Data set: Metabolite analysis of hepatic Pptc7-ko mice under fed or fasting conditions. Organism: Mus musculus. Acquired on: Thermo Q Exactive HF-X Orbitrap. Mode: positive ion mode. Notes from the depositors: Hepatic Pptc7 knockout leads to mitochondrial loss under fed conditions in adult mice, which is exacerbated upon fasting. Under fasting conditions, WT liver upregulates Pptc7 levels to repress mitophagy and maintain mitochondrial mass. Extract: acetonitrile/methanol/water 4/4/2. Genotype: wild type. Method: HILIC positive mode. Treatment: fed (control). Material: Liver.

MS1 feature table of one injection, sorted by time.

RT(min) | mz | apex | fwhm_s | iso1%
1.93 | 104.9927 | 1.8e6 | 8 | -
1.93 | 516.2991 | 1.1e6 | 13 | 30
1.93 | 137.0589 | 1.0e6 | 10 | -
1.93 | 760.4417 | 2.6e5 | 4 | -
1.93 | 761.4445 | 2.1e5 | 6 | -
1.94 | 560.2629 | 1.3e6 | 19 | -
1.94 | 462.2671 | 1.2e6 | 14 | 31
1.94 | 346.3315 | 6.6e5 | 54 | -
1.94 | 173.0669 | 6.6e5 | 19 | -
1.94 | 142.1227 | 6.1e5 | 42 | -
1.94 | 554.2551 | 5.8e5 | 12 | 32
1.94 | 796.5273 | 5.8e5 | 9 | 55
1.94 | 345.2205 | 4.2e5 | 57 | -
1.94 | 444.3836 | 4.1e5 | 8 | 34
1.94 | 270.2426 | 3.9e5 | 148 | -
1.94 | 908.5982 | 3.1e5 | 11 | 66
1.94 | 74.0607 | 3.1e5 | 31 | -
1.94 | 727.3504 | 3.0e5 | 7 | 43
1.94 | 548.2851 | 2.9e5 | 6 | 31
1.95 | 174.1489 | 3.7e5 | 11 | -
1.95 | 165.0910 | 2.4e5 | 17 | -
1.98 | 210.0873 | 3.2e5 | 45 | -
1.98 | 152.0376 | 2.9e5 | 9 | -
1.99 | 234.0406 | 7.3e5 | 10 | -
1.99 | 165.1135 | 4.7e5 | 93 | -
2.00 | 130.0500 | 3.3e5 | 8 | -
2.00 | 801.5177 | 2.2e5 | 16 | -
2.00 | 211.1176 | 2.1e5 | 13 | -
2.01 | 550.2661 | 2.0e6 | 20 | 32
2.01 | 102.0554 | 4.8e5 | 10 | -
2.01 | 809.5240 | 4.2e5 | 9 | 45
2.02 | 137.0589 | 1.1e6 | 10 | -
2.02 | 177.0883 | 4.3e5 | 21 | -
2.03 | 129.0660 | 5.7e5 | 8 | -
2.03 | 344.3157 | 3.0e5 | 8 | -
2.06 | 104.9927 | 1.6e6 | 5 | -
2.06 | 232.1365 | 2.2e5 | 14 | -
2.06 | 311.1828 | 2.1e5 | 7 | -
2.07 | 800.5145 | 1.0e6 | 18 | -
2.07 | 430.3678 | 9.3e5 | 11 | 38
